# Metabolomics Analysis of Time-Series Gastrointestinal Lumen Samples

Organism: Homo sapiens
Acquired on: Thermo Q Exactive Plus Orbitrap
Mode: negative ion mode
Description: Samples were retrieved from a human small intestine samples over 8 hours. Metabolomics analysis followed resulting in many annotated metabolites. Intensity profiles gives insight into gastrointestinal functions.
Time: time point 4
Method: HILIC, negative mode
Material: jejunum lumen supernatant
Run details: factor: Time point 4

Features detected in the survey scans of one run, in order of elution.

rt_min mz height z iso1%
0.04 102.955 1.1e5 - -
0.05 65.013 2.4e5 - -
0.05 96.958 9.2e4 - -
0.05 132.866 5.0e5 - -
0.05 112.984 4.8e5 - -
0.06 101.932 2.6e5 - -
0.06 144.922 6.6e5 - -
0.06 98.937 1.1e5 - -
0.07 89.023 3.6e5 - -
0.07 126.903 1.5e5 - -
0.08 61.987 5.7e5 - -
0.08 102.955 1.0e5 - -
0.09 144.922 6.8e5 - -
0.09 119.945 1.4e5 - -
0.09 132.866 4.9e5 - -
0.09 89.023 4.2e5 - -
0.09 134.893 1.4e5 - -
0.09 112.984 4.8e5 - -
0.10 102.955 1.2e5 - -
0.10 98.937 1.0e5 - -
0.11 112.984 4.7e5 - -
0.11 89.023 4.1e5 - -
0.12 134.893 1.4e5 - -
0.13 96.958 1.2e5 - -
0.13 132.866 4.8e5 - -
0.13 84.007 2.0e5 - -
0.14 65.013 2.6e5 - -
0.14 89.023 4.1e5 - -
0.15 119.945 1.3e5 - -
0.15 144.922 6.8e5 - -
0.15 102.955 1.1e5 - -
0.17 112.984 4.9e5 - -
0.17 116.024 1.2e5 - -
0.18 98.937 1.1e5 - -
0.19 102.955 1.1e5 - -
0.20 126.903 1.8e5 - -
0.21 134.893 1.4e5 - -
0.21 96.958 1.4e5 - -
0.21 101.932 2.6e5 - -
0.21 65.013 2.4e5 - -
0.21 84.007 2.1e5 - -
0.21 119.945 1.5e5 - -
0.21 85.003 8.5e4 - -
0.23 98.937 1.1e5 - -
0.23 102.955 1.1e5 - -
0.24 126.903 1.7e5 - -
0.24 101.932 2.6e5 - -
0.25 89.023 4.0e5 - -
0.25 102.955 1.1e5 - -
0.25 112.984 4.8e5 - -
0.25 119.945 1.4e5 - -
0.26 134.893 1.5e5 - -
0.26 92.926 3.8e5 - -
0.26 102.955 1.1e5 - -
0.28 132.866 5.1e5 - -
0.28 89.023 3.6e5 - -
0.28 144.922 6.7e5 - -
0.28 116.927 5.3e5 - -
0.28 112.984 4.8e5 - -
0.28 96.958 1.2e5 - -
0.30 98.937 1.0e5 - -
0.30 132.866 4.6e5 - -
0.31 92.926 3.3e5 - -
0.31 144.922 6.8e5 - -
0.32 65.013 2.8e5 - -
0.32 116.927 5.2e5 - -
0.32 101.932 2.7e5 - -
0.32 102.955 1.1e5 - -
0.33 92.926 3.6e5 - -
0.33 119.945 1.4e5 - -
0.34 89.023 3.6e5 - -
0.35 98.937 1.1e5 - -
0.35 101.932 2.9e5 - -
0.36 126.903 1.9e5 - -
0.36 112.984 4.8e5 - -
0.36 75.007 8.8e4 - -
0.37 101.932 2.7e5 - -
0.38 96.958 1.4e5 - -
0.38 98.937 1.1e5 - -
0.41 92.926 3.5e5 - -
0.41 134.893 1.5e5 - -
0.41 116.024 1.0e5 - -
0.42 65.013 2.7e5 - -
0.43 98.937 1.1e5 - -
0.45 134.893 1.6e5 - -
0.46 85.003 8.5e4 - -
0.47 96.958 1.1e5 - -
0.47 102.955 1.0e5 - -
0.47 61.987 6.0e5 - -
0.47 112.984 5.0e5 - -
0.47 92.926 3.9e5 - -
0.47 94.923 2.7e5 - -
0.47 102.955 1.0e5 - -
0.48 134.893 1.4e5 - -
0.51 134.893 1.4e5 - -
0.52 89.023 4.2e5 - -
0.52 102.955 1.0e5 - -
0.52 126.904 1.6e5 - -
0.53 102.955 1.1e5 - -
0.55 61.987 5.9e5 - -
0.55 132.866 4.9e5 - -
0.55 92.926 3.5e5 - -
0.55 160.934 2.3e5 - -
0.55 98.937 1.1e5 - -
0.56 112.984 4.8e5 - -
0.57 84.007 2.2e5 - -
0.57 96.958 1.3e5 - -
0.57 116.024 1.2e5 - -
0.58 92.926 3.3e5 - -
0.59 65.013 2.5e5 - -
0.59 102.955 1.0e5 - -
0.62 92.926 3.4e5 - -
0.62 116.927 5.1e5 - -
0.62 134.893 1.3e5 - -
0.63 112.984 4.8e5 - -
0.63 132.866 4.8e5 - -
0.63 102.955 1.1e5 - -
0.64 112.984 4.8e5 - -
0.64 102.955 1.1e5 - -
0.65 89.023 4.3e5 - -
0.67 98.937 1.1e5 - -
0.67 84.008 1.4e5 - -
0.68 126.903 1.8e5 - -
0.68 96.958 1.1e5 - -
0.69 134.893 1.4e5 - -
0.69 116.927 5.0e5 - -
0.69 101.932 2.8e5 - -
0.70 112.984 4.9e5 - -
0.70 102.955 1.0e5 - -
0.71 92.926 3.2e5 - -
0.71 102.955 1.0e5 - -
0.72 101.932 2.7e5 - -
0.73 102.955 1.0e5 - -
0.73 98.937 1.1e5 - -
0.73 134.893 1.3e5 - -
0.74 94.923 2.2e5 - -
0.74 98.937 1.1e5 - -
0.75 61.987 6.1e5 - -
0.75 116.927 5.1e5 - -
0.75 102.955 1.1e5 - -
0.76 116.024 1.3e5 - -
0.77 89.023 4.1e5 - -
0.77 119.945 1.2e5 - -
0.78 84.007 2.1e5 1 4
0.78 96.958 1.3e5 - -
0.78 116.024 1.2e5 - -
0.80 119.945 1.4e5 - -
0.80 98.937 1.1e5 - -
0.80 140.984 1.2e5 - -
0.80 92.926 3.7e5 - -
0.80 134.893 1.6e5 - -
0.80 119.945 1.5e5 - -
0.80 141.019 1.1e5 - -
0.81 89.023 4.1e5 - -
0.81 118.003 9.8e4 - -
0.83 94.923 2.4e5 - -
0.83 102.955 1.1e5 - -
0.83 116.927 5.2e5 - -
0.83 90.008 4.2e5 1 5
0.83 116.024 2.2e5 1 7
0.83 119.945 1.3e5 - -
0.83 89.023 3.7e5 - -
0.83 160.934 2.2e5 - -
0.84 89.023 4.1e5 - -
0.84 98.937 1.1e5 - -
0.85 87.002 2.8e5 - -
0.86 98.947 3.5e5 - -
0.86 100.944 1.1e5 - -
0.86 489.276 2.9e5 1 34
0.86 102.955 9.5e4 - -
0.86 75.007 8.7e4 - -
0.88 132.019 9.1e4 - -
0.88 135.018 9.1e4 - -
0.88 245.011 5.7e5 1 8
0.88 92.926 3.4e5 - -
0.88 102.955 9.1e4 - -
0.89 203.000 2.3e5 1 10
0.89 297.006 2.2e5 1 13
0.89 208.975 1.8e5 1 6
0.90 94.003 8.6e4 - -
0.90 89.023 4.7e5 - -
0.90 301.997 2.5e5 1 9
0.90 102.955 1.1e5 - -
0.91 94.003 4.2e5 - -
0.91 301.001 3.1e5 1 7
0.92 98.954 2.8e5 - -
0.94 112.984 4.2e5 - -
0.94 116.919 1.5e5 - -
0.94 116.927 4.6e5 - -
0.94 132.866 4.4e5 - -
0.94 339.016 2.2e5 1 18
0.94 218.995 2.1e5 1 7
0.94 217.016 1.7e5 1 9
0.94 94.923 1.6e5 - -
0.95 84.007 2.1e5 1 4
0.95 215.000 1.8e5 1 9
0.95 423.001 1.4e5 1 23
0.96 112.984 4.3e5 - -
0.96 230.011 3.4e5 1 9
0.96 437.053 1.5e5 1 21
0.96 85.003 9.4e4 - -
0.96 93.008 3.4e5 - -
0.96 206.995 1.7e5 - -
0.96 289.001 1.1e5 1 11
0.97 261.006 1.9e5 1 13
0.98 307.027 3.0e5 1 15
0.98 245.011 2.3e5 - -
0.98 297.042 2.0e5 1 16
0.98 306.991 1.3e5 1 16
0.98 215.996 1.0e5 - -
0.98 116.927 4.7e5 - -
0.98 246.990 3.9e5 1 10
0.98 218.011 1.4e5 - -
0.99 259.027 5.6e5 1 10
0.99 315.017 4.8e5 1 14
0.99 285.006 1.8e5 - -
0.99 421.058 1.6e5 1 24
0.99 109.028 1.3e5 - -
0.99 309.042 9.0e4 1 16
0.99 325.037 9.1e4 1 20
0.99 228.980 8.9e4 - -
1.00 65.013 3.9e5 - -
1.00 257.011 1.7e5 1 12
1.00 473.281 1.1e5 1 28
1.01 163.024 1.5e5 - -
1.01 243.991 1.4e5 - -
1.01 84.007 1.2e5 - -
1.01 357.027 8.5e4 - -
1.01 89.023 5.0e5 - -
1.01 350.069 1.2e5 1 16
1.02 378.100 6.5e5 1 20
1.02 191.000 3.8e5 1 7
1.02 351.017 8.6e4 1 21
1.03 112.984 4.6e5 - -
1.03 206.995 2.5e5 - -
1.03 65.997 1.0e5 - -
1.03 104.024 4.2e5 1 7
1.03 151.038 1.4e5 - -
1.03 130.039 1.3e5 - -
1.03 289.001 1.3e5 - -
1.03 107.023 1.1e5 - -
1.04 91.028 4.3e5 - -
1.04 218.995 3.1e5 1 7
1.04 244.975 2.7e5 1 9
1.04 298.985 2.4e5 1 14
1.04 84.007 2.0e5 - -
1.04 164.045 1.1e5 - -
1.04 85.003 9.9e4 - -
1.05 61.987 6.3e5 - -
1.05 132.866 5.4e5 - -
1.05 327.231 5.2e5 1 25
1.05 116.927 5.1e5 - -
1.05 112.984 4.9e5 1 3
1.05 287.022 4.1e5 1 11
1.05 101.932 3.3e5 - -
1.05 239.128 2.6e5 1 14
1.05 340.084 2.3e5 1 17
1.05 116.024 2.2e5 - -
1.05 96.958 1.4e5 - -
1.05 246.991 1.3e5 - -
1.05 116.919 1.3e5 - -
1.05 239.059 1.3e5 - -
1.05 213.878 1.1e5 - -
1.05 230.011 1.0e5 1 12
1.05 303.017 1.0e5 - -
1.05 299.022 9.2e4 1 22
1.05 240.980 8.6e4 - -
1.05 215.001 2.5e5 1 11
1.05 134.893 2.5e5 - -
1.05 583.254 2.3e5 1 40
1.05 295.027 1.9e5 1 15
1.05 301.216 1.4e5 - -
1.05 421.225 1.1e5 - -
1.05 269.011 9.4e4 - -
1.05 121.039 9.2e4 - -
1.06 256.975 5.7e5 1 10
1.06 377.068 4.6e5 1 23
1.06 356.116 3.1e5 1 17
1.06 325.037 1.1e5 - -
1.06 223.133 9.6e4 - -
1.07 242.996 4.6e5 1 8
1.07 112.984 4.5e5 - -
1.07 321.209 2.6e5 1 16
1.07 291.017 1.7e5 1 14
1.07 66.008 1.1e5 - -
1.08 224.970 2.3e5 - -
1.08 229.016 2.6e5 1 8
1.08 206.995 1.8e5 - -
1.08 307.194 1.6e5 1 19
1.08 135.969 1.1e5 - -
1.09 423.074 2.2e5 1 24
1.09 228.980 1.1e5 - -
1.10 89.023 4.3e5 - -
1.10 98.937 1.3e5 - -
1.10 215.996 1.1e5 - -
1.10 239.091 3.9e5 1 11
1.10 258.991 2.3e5 1 8
1.11 126.903 5.4e5 - -
1.11 313.118 3.1e5 1 17
1.11 329.113 1.6e5 1 19
1.11 242.012 1.4e5 - -
1.11 369.027 1.2e5 - -
1.11 299.258 1.1e5 1 22
1.12 153.018 2.1e5 - -
1.12 68.013 1.4e5 - -
1.12 109.039 1.2e5 - -
1.12 295.227 1.2e5 1 25
1.12 254.996 1.1e5 - -
1.13 222.936 5.6e5 - -
1.13 244.975 5.5e5 1 8
1.13 289.001 3.0e5 1 9
1.13 138.018 2.1e5 - -
1.13 323.105 1.2e5 - -
1.13 309.170 8.5e4 - -
1.13 230.996 6.5e5 1 8
1.13 346.111 1.7e5 - -
1.13 95.023 9.4e4 - -
1.13 66.286 8.6e4 - -
1.14 240.980 4.0e5 1 8
1.14 155.905 2.9e5 - -
1.14 231.860 2.1e5 - -
1.14 367.011 1.5e5 1 20
1.14 182.873 1.1e5 - -
1.14 106.039 1.1e5 - -
1.15 158.899 6.1e5 1 7
1.15 138.939 4.2e5 - -
1.15 229.860 3.8e5 - -
1.15 200.880 2.0e5 - -
1.15 244.908 1.8e5 - -
1.15 289.831 1.6e5 - -
1.15 201.875 1.5e5 1 12
1.15 228.863 1.0e5 - -
1.15 233.856 1.0e5 - -
1.15 262.986 9.3e4 - -
1.15 197.885 9.2e4 - -
1.15 465.302 5.5e5 1 27
1.15 261.006 2.1e5 1 10
1.16 264.829 1.4e5 - -
1.16 92.024 1.1e5 - -
1.16 206.853 9.3e4 - -
1.16 242.996 9.2e4 - -
1.16 419.300 8.5e4 1 21
1.17 121.028 4.7e5 1 8
1.17 331.048 1.2e5 - -
1.17 111.007 1.2e5 - -
1.17 186.902 1.1e5 - -
1.17 246.007 1.1e5 - -
1.17 271.929 1.0e5 - -
1.17 142.912 9.2e4 - -
1.17 176.873 9.5e4 - -
1.17 329.084 9.1e4 1 26
1.18 155.872 4.4e5 - -
1.18 293.175 4.2e5 1 18
1.18 277.001 3.4e5 1 13
1.18 157.870 2.4e5 - -
1.18 233.011 1.9e5 - -
1.18 171.101 1.3e5 - -
1.18 248.923 1.2e5 - -
1.18 404.919 1.1e5 - -
1.18 287.022 9.0e4 - -
1.18 121.911 8.7e4 - -
1.19 203.996 6.5e5 1 4
1.19 203.000 6.2e5 1 7
1.19 195.809 1.3e5 - -
1.19 410.126 8.7e4 - -
1.19 339.016 5.4e5 1 15
1.19 373.022 1.8e5 1 13
1.19 338.069 1.3e5 - -
1.20 135.043 4.9e5 - -
1.20 325.037 2.2e5 1 12
1.20 275.022 1.6e5 1 9
1.20 202.016 9.5e4 - -
1.21 211.096 2.8e5 1 14
1.21 107.023 1.2e5 - -
1.22 113.023 1.5e5 - -
1.22 213.014 1.5e5 - -
1.22 375.240 1.4e5 1 21
1.22 246.991 2.6e5 1 10
1.22 313.237 1.8e5 1 22
1.22 277.071 1.6e5 1 18
1.22 245.011 1.5e5 1 9
1.22 84.007 1.3e5 - -
1.23 327.017 1.8e5 1 15
1.23 285.043 9.2e4 - -
1.23 112.986 9.0e4 - -
1.23 315.135 1.6e5 1 17
1.23 197.806 1.5e5 - -
1.23 116.919 1.4e5 - -
1.23 92.926 1.4e5 - -
1.23 274.986 1.2e5 1 12
1.23 267.159 1.2e5 1 19
1.23 140.984 9.5e4 - -
1.24 204.980 4.4e5 1 6
1.24 101.023 1.4e5 - -
1.24 242.996 8.9e4 - -
1.24 367.011 3.0e5 1 15
1.24 94.923 9.3e4 - -
1.25 285.006 3.1e5 1 11
1.25 311.222 2.5e5 1 23
1.25 84.007 1.8e5 - -
